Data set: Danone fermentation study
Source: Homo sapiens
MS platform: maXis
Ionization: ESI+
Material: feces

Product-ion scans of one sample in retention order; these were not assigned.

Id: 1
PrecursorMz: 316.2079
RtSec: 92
mzs: [316.2100, 150.0620, 149.0587, 105.0324]
intensities: [80, 130, 999, 102]

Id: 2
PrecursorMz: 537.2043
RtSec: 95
mzs: [535.1719, 490.1603, 394.0178, 393.0478, 387.1022, 338.1107, 337.1045, 304.0799, 264.0142, 225.1068, 223.0960, 208.0611, 204.0823, 159.1127]
intensities: [36, 33, 32, 33, 34, 240, 999, 35, 31, 175, 65, 39, 29, 31]

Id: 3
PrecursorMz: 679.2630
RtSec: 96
mzs: [468.0982, 396.0670, 368.0895, 367.1440, 366.1382, 365.1350, 365.0540, 338.1080, 337.1037, 243.1008, 165.0824, 143.8988, 139.0381, 128.0815]
intensities: [22, 21, 27, 40, 309, 999, 32, 131, 403, 21, 22, 28, 33, 22]

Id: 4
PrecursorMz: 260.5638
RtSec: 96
mzs: [242.1471, 237.9536, 230.0721, 191.0187, 188.0744, 177.0032, 170.0641, 149.0908, 146.9961, 139.0375, 128.0711, 123.0795, 86.0951, 84.9575]
intensities: [528, 547, 528, 603, 565, 490, 999, 565, 528, 509, 528, 547, 547, 641]

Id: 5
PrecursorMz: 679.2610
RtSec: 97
mzs: [442.9529, 367.1409, 366.1401, 365.1347, 365.0957, 338.1094, 337.1046, 181.0183, 113.0357]
intensities: [22, 31, 182, 999, 68, 80, 509, 20, 21]

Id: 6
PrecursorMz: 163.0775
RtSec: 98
mzs: [163.0748, 146.0542, 146.0081, 127.1052, 105.0326, 100.1069]
intensities: [999, 54, 62, 67, 334, 75]

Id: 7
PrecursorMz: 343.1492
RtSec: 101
mzs: [325.1130, 294.1020, 293.1619, 285.0234, 277.1881, 254.1559, 180.0764, 179.0621, 164.0788, 163.0743, 153.0580, 149.0600, 118.0447, 105.0335]
intensities: [20, 25, 23, 29, 21, 23, 23, 25, 119, 999, 21, 53, 21, 194]

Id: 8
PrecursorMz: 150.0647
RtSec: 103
mzs: [150.0648, 147.0292, 146.9646, 137.0348, 135.1041, 135.0319, 131.9701, 125.0361, 118.0430, 106.0357, 105.0314, 95.0460, 84.9552]
intensities: [895, 111, 74, 87, 84, 104, 77, 101, 164, 131, 999, 87, 107]

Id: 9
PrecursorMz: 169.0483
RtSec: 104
mzs: [169.0477, 157.0399, 152.0732, 151.0781, 142.0571, 141.0547, 127.0381, 126.0299, 124.0760, 123.1153, 109.1019, 109.0283, 89.0560, 81.0677]
intensities: [999, 32, 28, 21, 68, 646, 20, 153, 21, 21, 23, 115, 18, 22]

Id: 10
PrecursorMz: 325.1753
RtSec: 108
mzs: [325.1777, 278.1010, 255.0086, 251.8279, 242.1229, 217.0308, 207.1117, 203.0739, 187.1218, 183.0239, 179.1189, 177.0902, 169.0340, 137.0240]
intensities: [999, 68, 68, 68, 123, 68, 290, 80, 65, 68, 104, 94, 77, 63]

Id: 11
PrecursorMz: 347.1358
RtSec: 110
mzs: [345.1895, 317.1377, 247.1431, 186.0840, 185.0789, 170.0346, 165.0554, 163.0736, 153.0537, 147.0493, 139.0349, 125.0601, 117.0662, 105.0332]
intensities: [98, 94, 83, 203, 999, 83, 131, 98, 275, 79, 79, 113, 76, 94]

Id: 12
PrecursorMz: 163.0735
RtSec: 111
mzs: [163.0741, 145.0101, 106.0358, 105.0321, 95.0473]
intensities: [999, 64, 131, 498, 47]

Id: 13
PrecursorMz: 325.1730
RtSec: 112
mzs: [325.1749, 289.0939, 289.0517, 264.1339, 254.1653, 217.0924, 208.1140, 207.1153, 200.1173, 199.9745, 197.0629, 179.0747, 156.0297, 151.0511]
intensities: [999, 63, 63, 89, 65, 63, 79, 110, 81, 67, 73, 67, 65, 71]

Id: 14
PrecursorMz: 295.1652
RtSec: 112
mzs: [295.1648, 293.1471, 274.8836, 234.0313, 230.0775, 228.0608, 223.1171, 215.0216, 195.1150, 194.0625, 136.0721, 133.0754, 105.0370, 101.0588]
intensities: [999, 134, 75, 75, 75, 80, 80, 195, 132, 103, 165, 101, 94, 75]

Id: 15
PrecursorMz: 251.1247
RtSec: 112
mzs: [251.1265, 222.1601, 206.1150, 202.9793, 181.0461, 171.0517, 165.0683, 156.0581, 149.0627, 138.0655, 135.0831, 135.0462, 130.0644, 109.0767]
intensities: [999, 46, 89, 54, 54, 95, 48, 45, 62, 62, 54, 43, 61, 73]

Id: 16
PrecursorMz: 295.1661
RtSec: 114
mzs: [295.1646, 287.0541, 285.1098, 275.0987, 273.0190, 215.0190, 195.1147, 184.0712, 179.0032, 178.0882, 136.0701, 105.0679, 105.0336, 84.0811]
intensities: [999, 41, 42, 38, 46, 49, 125, 42, 49, 41, 52, 38, 55, 41]

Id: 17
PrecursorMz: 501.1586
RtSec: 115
mzs: [501.1574, 499.1693, 426.9415, 327.0896, 326.2155, 255.0299, 215.0390, 203.0479, 185.0776, 160.1421, 148.0728, 140.0229, 137.0596, 105.0318]
intensities: [999, 40, 40, 43, 39, 39, 37, 57, 66, 38, 36, 38, 174, 54]

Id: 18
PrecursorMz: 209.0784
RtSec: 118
mzs: [209.0763, 194.0840, 191.1603, 189.0438, 178.0736, 175.1141, 166.0242, 163.9947, 149.0596, 147.0803, 125.9789, 123.0403, 120.0795, 115.0515]
intensities: [999, 105, 86, 92, 80, 80, 102, 86, 538, 89, 99, 83, 124, 73]

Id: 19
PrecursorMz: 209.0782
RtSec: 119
mzs: [209.0792, 194.0564, 191.1431, 182.0447, 178.0601, 169.1242, 151.0768, 151.0421, 149.0564, 127.0039, 109.0614, 105.0340, 97.0220, 79.0525]
intensities: [999, 112, 107, 72, 98, 127, 69, 75, 343, 69, 98, 449, 72, 72]

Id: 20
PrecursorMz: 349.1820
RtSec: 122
mzs: [349.1830, 347.1244, 347.1010, 331.1300, 330.2040, 217.0790, 186.0814, 185.0811, 185.0344, 163.0770, 154.0579, 153.0505, 151.0978, 125.0561]
intensities: [999, 44, 29, 55, 29, 26, 57, 354, 27, 36, 35, 84, 25, 33]

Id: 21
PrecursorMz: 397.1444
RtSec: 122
mzs: [397.1457, 395.2271, 380.0823, 260.1678, 236.0699, 230.1367, 211.0570, 209.0787, 205.1062, 186.9784, 185.0857, 156.9593, 136.0633, 131.0815]
intensities: [999, 123, 71, 64, 71, 67, 62, 289, 71, 60, 94, 60, 85, 67]

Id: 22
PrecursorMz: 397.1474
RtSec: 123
mzs: [397.1436, 389.0931, 316.1632, 303.0207, 277.0304, 235.0955, 234.0967, 223.0394, 176.1075, 168.0639, 167.0691, 152.0555, 151.1269, 143.0294]
intensities: [999, 98, 107, 119, 98, 95, 101, 104, 101, 101, 154, 95, 107, 98]

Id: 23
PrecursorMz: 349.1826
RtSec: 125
mzs: [349.1828, 271.1118, 258.0980, 237.0879, 199.0797, 186.0842, 185.0794, 170.0558, 169.0464, 155.0602, 154.0611, 153.0525, 139.0392, 125.0651]
intensities: [999, 45, 35, 29, 29, 199, 541, 50, 25, 25, 120, 273, 43, 32]

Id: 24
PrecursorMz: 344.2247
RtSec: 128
mzs: [328.2019, 327.2007, 250.0828, 219.0423, 195.0779, 191.0616, 185.0833, 177.1123, 164.0753, 163.0745, 105.1072, 105.0313, 95.0485, 89.0578]
intensities: [215, 685, 35, 37, 41, 51, 107, 187, 127, 999, 35, 191, 35, 237]

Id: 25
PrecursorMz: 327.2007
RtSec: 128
mzs: [327.2033, 325.1779, 308.1618, 266.1777, 241.0793, 239.1349, 221.1387, 195.1231, 191.0696, 177.1100, 171.0106, 134.0920, 133.0860, 89.0589]
intensities: [513, 321, 81, 66, 83, 145, 72, 100, 114, 250, 76, 69, 321, 999]

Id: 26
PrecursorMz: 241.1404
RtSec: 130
mzs: [241.1400, 235.0645, 234.0958, 223.0740, 221.1026, 194.1136, 180.0268, 161.0990, 137.0847, 135.0661, 134.9996, 101.0600, 86.0951, 81.0342]
intensities: [999, 45, 52, 77, 85, 50, 45, 47, 52, 53, 43, 67, 52, 58]

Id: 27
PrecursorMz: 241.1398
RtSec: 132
mzs: [241.1423, 225.0467, 224.0728, 223.1331, 223.0977, 222.1369, 219.0452, 181.0791, 181.0404, 149.0950, 137.0461, 133.0873, 127.0208, 121.1031]
intensities: [999, 38, 33, 40, 34, 36, 61, 37, 38, 43, 39, 33, 32, 44]

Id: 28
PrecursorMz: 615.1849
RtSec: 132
mzs: [544.9060, 537.1753, 501.2267, 475.7370, 457.5441, 358.1361, 353.0048, 338.1103, 337.1055, 337.0564, 302.0780, 301.0795, 184.0023, 139.0234]
intensities: [43, 32, 38, 33, 40, 40, 39, 107, 999, 48, 48, 139, 32, 33]

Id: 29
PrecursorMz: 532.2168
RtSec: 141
mzs: [532.2134, 530.2377, 474.1516, 473.1452, 337.0956, 323.1144, 275.0868, 273.0710, 265.0807, 237.0981, 221.0757, 180.1010, 156.0776, 113.0703]
intensities: [785, 90, 218, 999, 113, 119, 101, 124, 107, 86, 96, 96, 94, 140]

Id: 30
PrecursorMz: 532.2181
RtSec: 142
mzs: [532.2163, 530.1494, 529.2913, 475.1555, 474.1447, 473.1426, 413.1232, 342.1147, 325.1105, 297.1088, 267.0664, 265.0847, 231.0617, 171.0376]
intensities: [999, 52, 52, 47, 217, 832, 64, 67, 74, 80, 47, 76, 137, 45]

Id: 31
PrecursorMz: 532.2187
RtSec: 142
mzs: [532.2183, 475.1403, 474.1479, 473.1467, 473.0508, 411.1102, 357.1358, 342.1073, 337.1081, 325.1052, 275.0838, 265.0891, 250.0647, 216.0857]
intensities: [999, 29, 197, 636, 32, 31, 34, 48, 31, 36, 59, 34, 37, 29]

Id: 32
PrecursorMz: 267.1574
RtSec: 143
mzs: [267.1572, 265.1493, 259.0850, 257.0812, 249.1411, 249.1131, 231.1091, 222.1407, 215.0215, 208.1022, 205.1212, 179.0683, 112.0830, 86.0953]
intensities: [999, 101, 89, 87, 101, 108, 89, 82, 96, 117, 98, 82, 138, 148]

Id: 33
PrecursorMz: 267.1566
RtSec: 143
mzs: [267.1567, 265.1396, 255.0050, 251.1785, 250.1439, 209.1163, 205.1382, 192.1369, 188.9945, 185.1193, 151.0372, 123.1164, 121.0386, 83.0882]
intensities: [999, 126, 65, 58, 63, 114, 61, 60, 58, 63, 58, 58, 63, 60]

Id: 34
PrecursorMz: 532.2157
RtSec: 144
mzs: [532.2149, 530.2592, 529.2202, 474.1397, 473.1458, 473.0985, 349.0883, 311.0863, 304.0592, 297.1154, 283.1505, 275.0893, 202.1089, 175.0516]
intensities: [999, 134, 126, 263, 532, 126, 142, 129, 121, 129, 132, 260, 145, 121]

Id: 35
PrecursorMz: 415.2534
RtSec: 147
mzs: [415.2538, 413.2501, 413.2221, 413.1701, 290.1349, 237.0723, 233.0735, 203.1393, 202.1055, 177.1161, 149.0625, 133.0840, 123.1126, 89.0586]
intensities: [615, 126, 106, 189, 138, 109, 113, 115, 196, 222, 151, 999, 96, 567]

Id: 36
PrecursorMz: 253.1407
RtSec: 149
mzs: [253.1381, 249.0643, 237.1206, 236.0406, 234.0996, 231.0563, 213.0419, 207.0773, 207.0162, 169.0717, 152.0776, 149.0671, 149.0232, 119.9817]
intensities: [999, 137, 160, 157, 91, 163, 98, 108, 108, 111, 108, 134, 101, 121]

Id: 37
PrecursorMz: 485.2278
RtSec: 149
mzs: [482.2322, 468.2184, 467.2217, 424.2358, 423.2287, 350.1961, 317.1780, 316.1815, 295.1577, 282.1326, 249.0661, 231.0530, 197.0798, 180.1008]
intensities: [144, 164, 188, 279, 999, 177, 153, 122, 196, 131, 161, 122, 142, 371]

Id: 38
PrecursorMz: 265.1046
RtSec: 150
mzs: [265.1062, 249.1127, 231.1413, 215.0138, 207.1003, 204.0682, 193.1096, 178.9991, 160.8316, 148.0847, 140.9895, 133.0534, 105.0331, 85.0974]
intensities: [999, 36, 40, 49, 181, 38, 38, 54, 53, 30, 31, 31, 102, 30]

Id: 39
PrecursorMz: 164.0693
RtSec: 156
mzs: [164.0713, 147.0777, 144.9542, 136.0751, 135.0862, 133.0494, 126.0502, 106.0368, 105.0710, 105.0343, 100.0255, 94.0614, 93.0639, 84.9586]
intensities: [999, 67, 54, 484, 87, 51, 54, 49, 77, 446, 69, 51, 41, 90]

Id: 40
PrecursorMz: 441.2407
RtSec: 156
mzs: [441.2399, 439.2334, 424.2627, 353.6543, 318.1622, 317.1603, 316.1544, 274.1486, 243.1273, 240.0943, 237.0730, 234.0774, 233.0795, 156.1187]
intensities: [566, 84, 76, 72, 72, 153, 999, 63, 243, 79, 63, 81, 220, 83]

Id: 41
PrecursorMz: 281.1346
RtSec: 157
mzs: [281.1360, 265.1405, 264.1567, 260.0712, 258.0084, 251.1283, 232.1283, 224.1597, 210.0937, 209.0911, 179.0001, 165.0905, 137.1344, 84.0785]
intensities: [999, 69, 52, 52, 54, 81, 57, 73, 54, 74, 54, 100, 66, 57]

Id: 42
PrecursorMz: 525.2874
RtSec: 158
mzs: [525.2875, 511.1434, 371.0701, 343.0981, 337.0933, 325.0969, 283.1458, 281.1341, 267.1613, 219.1037, 199.0619, 185.0824, 181.0477, 89.0593]
intensities: [999, 23, 9, 18, 9, 13, 9, 33, 9, 15, 19, 55, 180, 12]

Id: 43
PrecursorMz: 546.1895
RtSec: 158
mzs: [546.1907, 405.0949, 404.0944, 403.0939, 386.0806, 385.0843, 357.0913, 340.0654, 338.0993, 337.1006, 307.1747, 233.0783, 163.0836, 126.0913]
intensities: [805, 67, 291, 999, 60, 232, 74, 57, 169, 350, 57, 109, 81, 103]

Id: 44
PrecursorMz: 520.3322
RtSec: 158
mzs: [520.3324, 517.2111, 504.3077, 503.3056, 503.2388, 353.2175, 348.0772, 337.1061, 309.1939, 291.1185, 221.1399, 177.1117, 133.0845, 89.0577]
intensities: [915, 54, 140, 999, 38, 48, 38, 36, 40, 50, 38, 185, 401, 305]

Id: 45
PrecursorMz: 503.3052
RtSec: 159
mzs: [503.3070, 501.2611, 415.2486, 398.2135, 267.1582, 265.1655, 221.1377, 178.1105, 177.1104, 134.0861, 133.0845, 131.0682, 89.0581, 87.0415]
intensities: [894, 93, 71, 57, 89, 69, 232, 56, 425, 101, 999, 84, 700, 172]

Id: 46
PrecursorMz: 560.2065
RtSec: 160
mzs: [560.2101, 405.0979, 404.0992, 403.0945, 385.0885, 365.1393, 357.0872, 347.1621, 337.1072, 323.1525, 247.0940, 181.0459, 149.0576, 126.0899]
intensities: [329, 48, 202, 999, 238, 52, 49, 45, 98, 57, 149, 73, 47, 49]

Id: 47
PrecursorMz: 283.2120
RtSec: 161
mzs: [283.2126, 265.1375, 265.1031, 251.1272, 242.1365, 225.1080, 162.0927, 156.0083, 138.1699, 123.0422, 121.0350, 112.0857, 109.1041, 99.0471]
intensities: [981, 33, 55, 30, 37, 40, 31, 48, 34, 46, 30, 999, 29, 51]

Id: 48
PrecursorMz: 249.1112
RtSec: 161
mzs: [249.1119, 221.1131, 215.0249, 204.0775, 203.0705, 190.1006, 188.0845, 187.0756, 171.0434, 170.0737, 159.0800, 157.0652, 144.0588, 141.0685]
intensities: [999, 72, 65, 97, 63, 74, 58, 106, 66, 52, 170, 114, 94, 66]

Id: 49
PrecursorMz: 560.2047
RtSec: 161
mzs: [560.1995, 405.1024, 404.0930, 403.0941, 386.0835, 385.0812, 357.0964, 337.1005, 327.0810, 261.1053, 249.1097, 247.0924, 126.0924, 83.0845]
intensities: [514, 174, 272, 999, 93, 350, 66, 126, 58, 56, 93, 116, 131, 57]

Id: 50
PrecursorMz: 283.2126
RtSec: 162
mzs: [283.2123, 266.1753, 265.1412, 225.1112, 207.0985, 168.0663, 167.0672, 125.0565, 124.0481, 123.0405, 113.0886, 112.0858, 109.1038, 84.0789]
intensities: [999, 66, 90, 57, 80, 45, 47, 58, 42, 84, 70, 857, 71, 58]

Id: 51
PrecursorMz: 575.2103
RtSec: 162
mzs: [575.2098, 572.7084, 572.1995, 506.1859, 365.1358, 337.1047, 331.1316, 268.1177, 265.1359, 249.1095, 241.9996, 181.0486, 167.0678, 133.1054]
intensities: [999, 36, 33, 40, 146, 190, 25, 22, 29, 153, 22, 34, 75, 22]

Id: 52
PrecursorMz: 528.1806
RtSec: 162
mzs: [528.1793, 526.2936, 525.2923, 511.1572, 403.0943, 391.0967, 389.0783, 331.0621, 326.0460, 265.1448, 238.0148, 217.1108, 185.0815, 181.0482]
intensities: [999, 105, 228, 57, 114, 65, 143, 51, 101, 54, 58, 79, 51, 107]

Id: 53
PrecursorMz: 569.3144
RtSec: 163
mzs: [569.3137, 483.2740, 464.6631, 307.1425, 285.1093, 268.1316, 267.1196, 251.1145, 250.1226, 249.1125, 237.1167, 229.0926, 207.0631, 89.0578]
intensities: [999, 9, 8, 25, 9, 10, 30, 8, 11, 128, 8, 10, 9, 11]

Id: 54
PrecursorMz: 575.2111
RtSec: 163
mzs: [575.2109, 572.3126, 572.2245, 463.1770, 366.1391, 365.1382, 339.1225, 337.1047, 261.1137, 249.1131, 239.0365, 181.0500, 167.0698, 133.0810]
intensities: [999, 84, 65, 50, 182, 397, 55, 366, 118, 135, 58, 53, 116, 55]

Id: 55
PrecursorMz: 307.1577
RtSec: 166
mzs: [305.1354, 290.1640, 289.1409, 269.2048, 262.0812, 254.2300, 182.0798, 180.1010, 166.0839, 164.0694, 138.0901, 137.0782, 136.0728, 122.0554]
intensities: [128, 134, 226, 125, 119, 125, 205, 574, 156, 999, 269, 138, 128, 128]

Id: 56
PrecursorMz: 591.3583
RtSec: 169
mzs: [591.3579, 441.2787, 365.1259, 337.1035, 281.1356, 275.1210, 265.1649, 221.1374, 178.1155, 177.1096, 133.0859, 131.0703, 89.0584, 87.0445]
intensities: [999, 93, 89, 143, 89, 90, 126, 207, 99, 464, 884, 100, 640, 89]

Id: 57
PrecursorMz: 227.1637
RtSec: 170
mzs: [227.1640, 210.1547, 209.1524, 191.1419, 173.1305, 167.1422, 151.1108, 149.1324, 133.1007, 127.1105, 125.0950, 123.0802, 109.0997, 85.0633]
intensities: [642, 122, 999, 161, 109, 105, 404, 154, 155, 793, 235, 271, 558, 101]

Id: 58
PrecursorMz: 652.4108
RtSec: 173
mzs: [652.4118, 636.3875, 635.3834, 338.1085, 337.1035, 337.0588, 325.1761, 307.1650, 183.0863, 182.0809, 177.1097, 164.0688, 133.0862, 89.0584]
intensities: [787, 56, 242, 298, 999, 44, 76, 49, 44, 254, 51, 83, 266, 191]

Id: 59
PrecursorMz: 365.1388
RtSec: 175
mzs: [365.1353, 363.2330, 363.1922, 345.2030, 327.1633, 303.1271, 268.1571, 260.1295, 243.1072, 236.1397, 219.1287, 218.1311, 182.0694, 139.1099]
intensities: [999, 21, 53, 25, 27, 24, 23, 22, 19, 23, 24, 22, 28, 23]

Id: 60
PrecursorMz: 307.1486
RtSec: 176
mzs: [307.1492, 289.1588, 289.1273, 243.1125, 190.0669, 177.0702, 173.1110, 161.0965, 153.0423, 142.0667, 139.0751, 126.0883, 121.0831, 120.0873]
intensities: [999, 69, 75, 80, 80, 74, 123, 111, 69, 66, 92, 72, 65, 65]
